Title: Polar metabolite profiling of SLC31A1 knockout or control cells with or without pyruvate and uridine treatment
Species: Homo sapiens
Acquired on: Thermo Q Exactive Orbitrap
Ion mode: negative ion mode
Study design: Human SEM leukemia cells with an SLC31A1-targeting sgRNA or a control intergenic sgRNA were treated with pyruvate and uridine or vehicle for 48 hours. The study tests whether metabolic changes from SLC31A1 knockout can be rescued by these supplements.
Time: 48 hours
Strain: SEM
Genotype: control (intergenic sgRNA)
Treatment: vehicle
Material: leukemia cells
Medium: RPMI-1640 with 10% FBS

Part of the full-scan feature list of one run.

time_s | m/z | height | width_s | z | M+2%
286 | 395.036 | 4.0e6 | 12 | - | -
286 | 231.982 | 2.6e7 | 108 | - | -
286 | 394.939 | 1.7e7 | 105 | 1 | -
286 | 153.993 | 7.8e6 | 4 | - | -
286 | 199.983 | 6.6e6 | 111 | - | -
286 | 395.000 | 5.4e6 | 81 | - | -
286 | 171.988 | 5.3e6 | 100 | - | -
286 | 275.972 | 4.9e6 | 97 | - | -
286 | 394.758 | 4.5e6 | 31 | - | -
286 | 98.743 | 4.4e6 | 108 | - | -
286 | 87.996 | 4.2e6 | 6 | - | -
286 | 202.987 | 3.6e6 | 65 | - | -
286 | 258.086 | 3.2e6 | 4 | - | -
287 | 277.991 | 3.5e6 | 25 | - | -
288 | 174.984 | 1.7e7 | 103 | - | -
288 | 216.979 | 6.8e6 | 106 | - | -
288 | 306.967 | 3.9e6 | 18 | - | -
288 | 353.975 | 2.2e6 | 13 | - | -
288 | 168.046 | 1.9e6 | 7 | - | -
288 | 176.984 | 1.7e6 | 12 | - | -
288 | 197.481 | 1.5e6 | 10 | - | -
289 | 213.992 | 2.3e7 | 109 | - | -
289 | 242.982 | 1.8e7 | 107 | 1 | -
289 | 233.982 | 1.5e7 | 105 | - | -
289 | 171.015 | 5.8e6 | 44 | - | -
289 | 174.002 | 3.4e6 | 40 | - | -
289 | 124.987 | 3.3e6 | 74 | - | -
289 | 198.002 | 3.1e6 | 72 | - | -
289 | 123.986 | 3.1e6 | 24 | - | -
289 | 139.023 | 2.2e6 | 15 | - | -
289 | 126.968 | 1.5e6 | 10 | - | -
291 | 232.993 | 3.3e6 | 9 | - | -
291 | 212.018 | 2.4e6 | 6 | - | -
291 | 258.025 | 2.4e6 | 14 | - | -
291 | 156.001 | 2.0e6 | 16 | - | -
291 | 302.015 | 1.7e6 | 12 | - | -
291 | 189.979 | 1.7e6 | 13 | - | -
292 | 257.954 | 9.7e6 | 38 | - | -
292 | 258.010 | 9.3e6 | 44 | - | -
292 | 261.214 | 3.2e6 | 109 | - | -
292 | 790.943 | 3.4e8 | 74 | - | -
292 | 87.885 | 1.7e7 | 58 | - | -
292 | 87.996 | 4.9e6 | 9 | - | -
292 | 87.884 | 4.8e6 | 74 | - | -
292 | 305.970 | 4.6e6 | 80 | - | -
292 | 88.107 | 1.9e6 | 33 | - | -
293 | 394.897 | 4.7e6 | 6 | - | -
294 | 196.979 | 1.9e7 | 114 | - | -
295 | 398.958 | 5.6e6 | 78 | - | -
295 | 257.982 | 2.7e9 | 109 | 1 | 10
295 | 229.987 | 3.0e8 | 108 | 1 | -
295 | 275.980 | 5.3e7 | 108 | - | -
295 | 303.975 | 4.6e7 | 105 | 1 | -
295 | 260.980 | 3.0e7 | 105 | - | -
295 | 261.980 | 2.3e7 | 108 | - | -
295 | 140.982 | 1.8e7 | 96 | - | -
295 | 153.993 | 1.2e7 | 9 | - | -
295 | 245.982 | 8.0e6 | 100 | - | -
295 | 168.984 | 7.0e6 | 115 | - | -
295 | 261.974 | 4.2e6 | 9 | - | -
295 | 177.979 | 3.2e6 | 35 | - | -
295 | 175.982 | 2.4e6 | 7 | - | -
295 | 153.947 | 1.6e6 | 9 | - | -
295 | 201.997 | 1.5e6 | 7 | - | -
296 | 226.009 | 5.4e6 | 48 | - | -
296 | 175.010 | 5.6e6 | 93 | - | -
296 | 394.759 | 4.1e6 | 23 | - | -
296 | 234.970 | 2.0e6 | 9 | - | -
296 | 88.106 | 1.7e6 | 19 | - | -
298 | 394.912 | 1.4e7 | 30 | - | -
298 | 277.995 | 4.1e6 | 50 | - | -
299 | 258.004 | 6.0e6 | 99 | - | -
299 | 153.997 | 3.8e8 | 109 | 1 | 5
299 | 791.946 | 1.3e8 | 61 | 1 | 19
299 | 321.985 | 3.3e6 | 12 | - | -
299 | 173.007 | 1.9e6 | 21 | - | -
301 | 394.966 | 2.2e9 | 102 | 1 | 9
301 | 306.986 | 5.4e8 | 107 | - | -
301 | 276.988 | 3.1e7 | 93 | - | -
301 | 278.983 | 3.6e6 | 42 | - | -
301 | 395.914 | 2.6e6 | 13 | - | -
301 | 395.926 | 2.3e6 | 13 | - | -
301 | 110.991 | 2.9e7 | 7 | - | -
301 | 94.996 | 4.7e6 | 37 | - | -
301 | 215.988 | 2.6e6 | 30 | - | -
301 | 230.995 | 2.4e6 | 6 | - | -
302 | 398.966 | 6.2e6 | 52 | - | -
302 | 258.018 | 2.8e6 | 8 | - | -
302 | 138.986 | 3.7e8 | 111 | 1 | -
302 | 259.977 | 2.4e8 | 109 | - | -
302 | 152.989 | 2.0e8 | 120 | 1 | 2
302 | 197.987 | 1.1e8 | 114 | - | -
302 | 122.991 | 5.9e7 | 118 | 1 | -
302 | 257.967 | 1.9e7 | 111 | - | -
302 | 244.974 | 7.6e6 | 103 | - | -
302 | 201.992 | 7.6e6 | 90 | - | -
302 | 232.994 | 3.2e6 | 9 | - | -
302 | 189.979 | 2.4e6 | 12 | - | -
304 | 395.008 | 9.3e6 | 22 | - | -
304 | 307.015 | 1.9e6 | 34 | - | -
304 | 200.018 | 2.3e7 | 108 | - | -
304 | 199.010 | 1.6e7 | 108 | - | -
304 | 258.000 | 8.3e6 | 92 | - | -
304 | 228.979 | 7.5e6 | 64 | - | -
304 | 232.986 | 3.7e6 | 18 | - | -
304 | 123.986 | 2.4e6 | 24 | - | -
304 | 112.987 | 2.3e6 | 25 | - | -
305 | 308.981 | 4.9e7 | 106 | 1 | -
305 | 260.992 | 3.5e7 | 102 | 1 | -
305 | 395.020 | 1.1e7 | 18 | 1 | -
305 | 307.023 | 2.8e6 | 74 | - | -
305 | 395.050 | 2.6e6 | 12 | - | -
305 | 215.995 | 6.0e6 | 102 | - | -
305 | 154.004 | 2.9e6 | 6 | - | -
305 | 243.985 | 2.0e6 | 12 | - | -
307 | 307.989 | 6.9e7 | 106 | - | -
307 | 153.992 | 8.9e6 | 9 | - | -
307 | 306.967 | 3.9e6 | 21 | - | -
307 | 201.021 | 3.5e6 | 49 | - | -
307 | 305.978 | 1.8e6 | 7 | - | -
308 | 394.924 | 1.1e7 | 7 | - | -
308 | 134.007 | 3.7e6 | 69 | - | -
308 | 262.988 | 3.5e6 | 53 | - | -
308 | 176.984 | 1.7e6 | 7 | - | -
308 | 243.989 | 1.5e6 | 46 | - | -
310 | 106.996 | 5.7e6 | 10 | - | -
310 | 154.994 | 2.0e6 | 27 | - | -
311 | 258.018 | 3.3e6 | 9 | - | -
311 | 257.872 | 6.1e6 | 12 | - | -
311 | 395.181 | 3.3e6 | 6 | - | -
311 | 353.975 | 2.2e6 | 16 | - | -
311 | 212.018 | 1.7e6 | 13 | - | -
311 | 235.978 | 1.5e6 | 13 | - | -
313 | 170.995 | 7.3e6 | 106 | - | -
313 | 189.992 | 2.5e6 | 10 | - | -
313 | 234.985 | 1.8e6 | 6 | - | -
313 | 80.965 | 1.6e6 | 10 | - | -
314 | 258.027 | 2.0e6 | 7 | - | -
314 | 138.020 | 3.2e7 | 136 | 1 | -
314 | 154.003 | 2.3e6 | 22 | - | -
314 | 184.023 | 1.7e6 | 19 | - | -
315 | 277.991 | 3.3e6 | 21 | - | -
315 | 257.945 | 3.0e6 | 9 | - | -
316 | 229.016 | 3.6e6 | 12 | - | -
317 | 257.959 | 8.3e6 | 21 | - | -
317 | 276.016 | 2.6e6 | 14 | - | -
317 | 257.938 | 1.9e6 | 7 | - | -
317 | 188.984 | 1.7e6 | 7 | - | -
318 | 245.015 | 2.8e6 | 18 | - | -
318 | 258.019 | 2.2e6 | 9 | - | -
318 | 394.883 | 1.6e6 | 7 | - | -
319 | 228.013 | 2.2e7 | 25 | - | -
319 | 758.972 | 4.8e6 | 21 | 1 | -
319 | 257.963 | 4.8e6 | 10 | - | -
319 | 197.481 | 1.9e6 | 4 | - | -
319 | 352.981 | 1.7e6 | 9 | - | -
319 | 112.987 | 1.6e6 | 7 | - | -
320 | 394.764 | 2.2e6 | 10 | - | -
320 | 363.997 | 2.1e6 | 13 | - | -
320 | 812.924 | 3.8e6 | 4 | - | -
320 | 258.097 | 3.0e6 | 9 | - | -
320 | 416.947 | 2.6e6 | 4 | - | -
322 | 275.013 | 1.5e7 | 22 | - | -
322 | 269.039 | 7.8e6 | 20 | - | -
322 | 272.002 | 6.0e6 | 15 | - | -
322 | 198.015 | 4.6e6 | 25 | - | -
323 | 362.993 | 1.5e7 | 20 | - | -
323 | 80.965 | 2.8e6 | 15 | - | -
323 | 306.967 | 1.6e6 | 12 | - | -
326 | 94.981 | 2.6e6 | 19 | - | -
326 | 106.996 | 1.7e6 | 6 | - | -
332 | 257.959 | 2.4e6 | 11 | - | -
332 | 153.993 | 2.5e6 | 9 | - | -
332 | 394.751 | 1.7e6 | 9 | - | -
332 | 427.941 | 1.6e6 | 34 | - | -
336 | 258.010 | 2.2e6 | 10 | - | -
336 | 110.991 | 8.0e6 | 6 | - | -
336 | 395.174 | 1.8e6 | 10 | - | -
336 | 141.019 | 1.7e6 | 19 | - | -
336 | 142.999 | 1.5e6 | 7 | - | -
338 | 177.041 | 4.1e6 | 19 | - | -
342 | 190.036 | 2.7e6 | 28 | - | -
344 | 586.993 | 1.5e6 | 34 | - | -
345 | 89.024 | 8.9e6 | 31 | - | -
345 | 99.009 | 4.7e6 | 28 | - | -
345 | 130.087 | 4.6e6 | 19 | - | -
345 | 111.009 | 3.4e6 | 34 | - | -
345 | 153.993 | 2.4e6 | 16 | - | -
345 | 137.105 | 1.7e6 | 28 | - | -
347 | 129.019 | 1.0e7 | 34 | 1 | -
347 | 142.999 | 4.2e6 | 12 | - | -
347 | 112.988 | 3.0e6 | 29 | - | -
347 | 191.020 | 2.7e6 | 37 | - | -
348 | 145.014 | 1.8e6 | 28 | - | -
350 | 233.031 | 3.2e6 | 28 | 1 | -
355 | 394.897 | 1.5e6 | 10 | - | -
355 | 153.993 | 1.7e6 | 24 | - | -
363 | 154.985 | 1.9e6 | 15 | - | -
363 | 124.994 | 1.7e6 | 24 | - | -
369 | 89.024 | 9.1e6 | 37 | 1 | -
381 | 257.995 | 1.8e6 | 18 | - | -
383 | 395.948 | 2.0e6 | 9 | - | -
386 | 122.991 | 4.6e6 | 13 | - | -
392 | 416.947 | 1.6e6 | 3 | - | -
397 | 394.987 | 1.9e6 | 12 | - | -
398 | 87.885 | 1.9e6 | 15 | - | -
410 | 89.024 | 9.4e6 | 7 | - | -
413 | 128.035 | 2.0e7 | 18 | 1 | -
413 | 75.009 | 1.3e7 | 4 | - | -
415 | 119.035 | 1.5e7 | 19 | 1 | -
416 | 172.025 | 3.6e6 | 19 | - | -
416 | 586.993 | 1.8e6 | 10 | - | -
417 | 364.992 | 4.0e7 | 18 | 1 | 8
417 | 319.048 | 1.6e6 | 10 | 1 | -
418 | 391.033 | 5.1e6 | 7 | 1 | 3
418 | 383.047 | 3.9e6 | 16 | 1 | 3
418 | 99.009 | 1.9e6 | 7 | - | -
419 | 191.020 | 2.1e7 | 28 | 1 | -
419 | 129.019 | 1.4e7 | 31 | 1 | -
419 | 173.009 | 6.4e6 | 92 | - | -
419 | 115.004 | 4.4e6 | 18 | 1 | -
419 | 333.019 | 1.7e6 | 19 | 1 | 9
419 | 146.046 | 1.6e6 | 19 | - | -
421 | 114.056 | 3.6e6 | 7 | - | -
427 | 461.075 | 1.9e6 | 22 | 1 | -
427 | 303.036 | 1.8e6 | 42 | - | -
428 | 274.000 | 2.8e6 | 15 | - | -
428 | 105.019 | 2.3e7 | 6 | - | -
428 | 181.992 | 3.8e6 | 45 | 1 | -
428 | 138.986 | 2.9e6 | 6 | - | -
428 | 138.002 | 2.6e6 | 46 | 1 | -
428 | 229.987 | 2.1e6 | 4 | - | -
428 | 259.977 | 1.9e6 | 5 | - | -
430 | 293.052 | 1.6e6 | 41 | - | -
431 | 394.966 | 7.3e7 | 6 | 1 | 11
431 | 257.982 | 2.1e7 | 6 | 1 | 12
431 | 306.986 | 1.1e7 | 6 | 1 | 8
431 | 171.030 | 7.1e6 | 27 | - | -
432 | 261.062 | 3.1e7 | 27 | 1 | -
434 | 105.019 | 3.2e7 | 6 | 1 | 1
434 | 219.032 | 4.4e6 | 18 | - | -
436 | 130.015 | 2.1e6 | 6 | - | -
440 | 94.981 | 3.4e6 | 12 | - | -
440 | 305.033 | 1.9e6 | 21 | 1 | -
442 | 257.031 | 1.5e6 | 19 | - | -
443 | 394.966 | 6.1e7 | 3 | 1 | 8
443 | 257.982 | 1.9e7 | 3 | 1 | 10
443 | 152.989 | 3.1e6 | 6 | 1 | -
443 | 138.986 | 2.6e6 | 6 | - | -
443 | 350.976 | 2.0e6 | 3 | 1 | 5
443 | 229.987 | 2.0e6 | 3 | 1 | 5
448 | 323.063 | 3.4e6 | 26 | 1 | -
448 | 365.993 | 2.7e6 | 27 | 1 | -
448 | 147.030 | 2.5e6 | 64 | 1 | -
454 | 394.965 | 1.1e8 | 3 | 1 | 8
454 | 257.982 | 4.2e7 | 3 | 1 | 14
454 | 306.986 | 2.0e7 | 3 | 1 | 7
454 | 138.986 | 5.8e6 | 6 | - | -
454 | 229.987 | 4.4e6 | 3 | - | -
454 | 152.989 | 2.7e6 | 6 | - | -
454 | 135.030 | 2.6e6 | 11 | - | -
454 | 276.988 | 1.5e6 | 3 | - | -
455 | 103.004 | 5.6e6 | 6 | - | -
455 | 94.981 | 4.1e6 | 18 | - | -
457 | 433.080 | 1.6e6 | 12 | 1 | -
460 | 130.015 | 1.0e7 | 21 | 1 | 1
460 | 88.004 | 3.2e6 | 15 | - | -
461 | 103.004 | 1.5e7 | 6 | - | -
461 | 257.982 | 9.6e6 | 3 | 1 | 17
461 | 306.986 | 6.7e6 | 3 | - | -
461 | 131.035 | 3.3e6 | 9 | 1 | -
461 | 363.038 | 2.4e6 | 14 | 1 | -
463 | 173.009 | 7.5e6 | 33 | 1 | -
464 | 277.038 | 3.0e6 | 14 | - | -
468 | 367.070 | 3.0e6 | 7 | 1 | -
469 | 335.043 | 5.7e7 | 11 | 1 | 3
469 | 334.047 | 1.4e7 | 11 | - | -
469 | 355.052 | 1.8e6 | 21 | - | -
470 | 327.057 | 1.0e7 | 10 | 1 | 3
470 | 369.014 | 2.5e6 | 7 | 1 | -
470 | 349.040 | 1.6e6 | 13 | 1 | -
472 | 163.025 | 2.6e8 | 13 | 1 | 1
472 | 103.004 | 7.3e7 | 4 | 1 | 1
472 | 195.051 | 1.2e7 | 13 | 1 | -
472 | 337.059 | 9.3e6 | 7 | 1 | -
472 | 336.062 | 2.5e6 | 9 | - | -
473 | 307.048 | 2.9e7 | 9 | 1 | 2
473 | 306.052 | 6.7e6 | 9 | - | -
475 | 165.040 | 8.8e7 | 10 | 1 | 2
475 | 136.033 | 2.5e7 | 12 | - | -
475 | 137.034 | 6.0e6 | 6 | - | -
475 | 339.075 | 2.1e6 | 10 | 1 | -
475 | 308.067 | 2.0e6 | 9 | - | -
475 | 299.062 | 1.9e6 | 7 | 1 | -
475 | 329.073 | 1.5e6 | 9 | 1 | -
476 | 279.053 | 4.8e7 | 7 | 1 | 2
476 | 278.057 | 1.2e7 | 9 | - | -
476 | 309.064 | 9.6e6 | 7 | 1 | -
476 | 75.009 | 5.6e6 | 12 | - | -
476 | 320.998 | 2.0e6 | 12 | 1 | 24
476 | 177.041 | 1.8e6 | 15 | - | -
476 | 341.019 | 1.6e6 | 9 | - | -
477 | 271.067 | 1.8e6 | 6 | - | -
477 | 135.030 | 5.8e8 | 12 | - | -
477 | 117.019 | 2.6e6 | 13 | - | -
477 | 226.997 | 2.5e6 | 36 | - | -
479 | 245.043 | 3.1e6 | 10 | 1 | -
479 | 99.009 | 1.7e6 | 13 | - | -
480 | 281.051 | 1.0e7 | 7 | 1 | -
480 | 87.009 | 4.7e6 | 6 | - | -
480 | 208.986 | 1.7e6 | 34 | - | -
482 | 309.047 | 1.1e7 | 9 | 1 | 3
482 | 145.007 | 2.3e6 | 9 | - | -
482 | 98.967 | 2.3e6 | 42 | - | -
483 | 191.020 | 2.0e7 | 13 | 1 | -
483 | 291.036 | 1.0e7 | 10 | 1 | -
483 | 180.991 | 8.2e6 | 12 | - | -
483 | 337.042 | 6.7e6 | 10 | 1 | 5
483 | 96.970 | 6.7e6 | 19 | - | -
483 | 182.988 | 2.6e6 | 12 | - | -
483 | 144.007 | 2.2e6 | 18 | - | -
483 | 383.047 | 1.6e6 | 9 | 1 | 3
485 | 145.014 | 8.1e8 | 13 | 1 | 1
485 | 115.004 | 2.1e7 | 13 | 1 | -
485 | 136.033 | 9.4e6 | 9 | - | -
485 | 87.009 | 7.2e6 | 4 | 1 | -
485 | 71.014 | 5.0e6 | 7 | - | -
485 | 142.999 | 4.7e6 | 25 | 1 | 20
485 | 391.033 | 2.1e6 | 7 | 1 | 2
486 | 179.056 | 1.8e6 | 16 | - | -
486 | 289.038 | 1.8e6 | 12 | 1 | -
488 | 190.036 | 1.3e7 | 21 | 1 | 2
488 | 145.020 | 4.4e6 | 15 | - | -
488 | 363.038 | 4.3e6 | 9 | - | -
488 | 145.062 | 2.3e6 | 4 | - | -
488 | 88.040 | 1.7e6 | 22 | - | -
488 | 161.009 | 1.7e6 | 42 | - | -
489 | 394.966 | 3.2e7 | 3 | 1 | 10
489 | 335.043 | 1.2e7 | 9 | 1 | -
489 | 306.986 | 3.4e6 | 3 | 1 | 7
489 | 257.982 | 1.8e6 | 3 | - | -
489 | 96.970 | 6.7e6 | 7 | - | -
489 | 145.023 | 1.7e6 | 13 | - | -
491 | 145.009 | 2.8e6 | 11 | - | -
492 | 136.033 | 5.6e6 | 18 | - | -
497 | 231.051 | 3.4e6 | 14 | 1 | 1
497 | 169.014 | 2.5e6 | 15 | 1 | -
497 | 99.009 | 1.8e6 | 6 | - | -
501 | 94.981 | 3.5e6 | 5 | - | -
501 | 105.019 | 2.4e6 | 19 | - | -
501 | 89.024 | 1.7e6 | 15 | - | -
506 | 391.089 | 1.9e6 | 16 | 1 | 3
506 | 309.064 | 1.0e7 | 9 | 1 | 34
506 | 337.059 | 4.8e6 | 9 | 1 | -
506 | 96.970 | 4.2e6 | 9 | - | -
506 | 94.981 | 3.3e6 | 6 | - | -
506 | 308.068 | 2.7e6 | 9 | - | -
507 | 168.013 | 1.6e6 | 15 | - | -
509 | 87.009 | 2.9e6 | 6 | - | -
510 | 339.075 | 2.1e7 | 13 | 1 | 2
510 | 165.041 | 1.6e8 | 15 | 1 | 1
510 | 338.078 | 5.0e6 | 13 | - | -
510 | 335.063 | 2.9e6 | 15 | - | -
513 | 130.051 | 2.3e6 | 15 | - | -
515 | 265.057 | 3.2e6 | 17 | - | -
515 | 245.030 | 3.1e6 | 17 | - | -
515 | 365.054 | 2.8e6 | 16 | 1 | -
516 | 335.044 | 1.6e6 | 3 | - | -
519 | 119.035 | 2.0e6 | 16 | - | -
521 | 124.007 | 5.9e6 | 4 | - | -
521 | 349.059 | 3.5e6 | 7 | 1 | -
521 | 335.043 | 2.7e6 | 2 | 1 | -
521 | 341.073 | 2.2e6 | 12 | - | -
522 | 71.014 | 1.5e6 | 12 | - | -
524 | 177.029 | 1.9e7 | 6 | - | -
525 | 300.040 | 3.7e6 | 12 | - | -
525 | 175.016 | 1.7e7 | 12 | - | -
525 | 124.007 | 1.3e7 | 10 | 1 | -
525 | 339.058 | 3.5e6 | 18 | 1 | -
525 | 257.982 | 2.5e6 | 3 | 1 | 14
527 | 175.014 | 5.6e6 | 15 | - | -
528 | 352.061 | 7.7e6 | 22 | - | -
528 | 175.000 | 2.4e6 | 7 | - | -
528 | 175.048 | 1.6e6 | 10 | - | -
530 | 175.089 | 4.7e6 | 10 | - | -
530 | 174.017 | 3.9e6 | 33 | - | -
530 | 175.012 | 3.5e6 | 10 | - | -
530 | 99.009 | 3.1e6 | 43 | - | -
530 | 175.040 | 2.6e6 | 7 | - | -
531 | 359.043 | 1.2e7 | 27 | 1 | -
531 | 358.047 | 3.5e6 | 28 | - | -
533 | 175.025 | 2.5e9 | 24 | 1 | -
533 | 113.024 | 4.8e6 | 27 | - | -
533 | 178.032 | 2.5e6 | 22 | - | -
534 | 522.088 | 6.4e6 | 9 | 1 | 5
534 | 115.004 | 6.2e7 | 24 | 1 | -
534 | 87.009 | 1.6e7 | 27 | 1 | -
534 | 346.056 | 7.5e6 | 12 | - | -
534 | 373.040 | 4.0e6 | 25 | - | -
534 | 353.062 | 1.9e6 | 19 | - | -
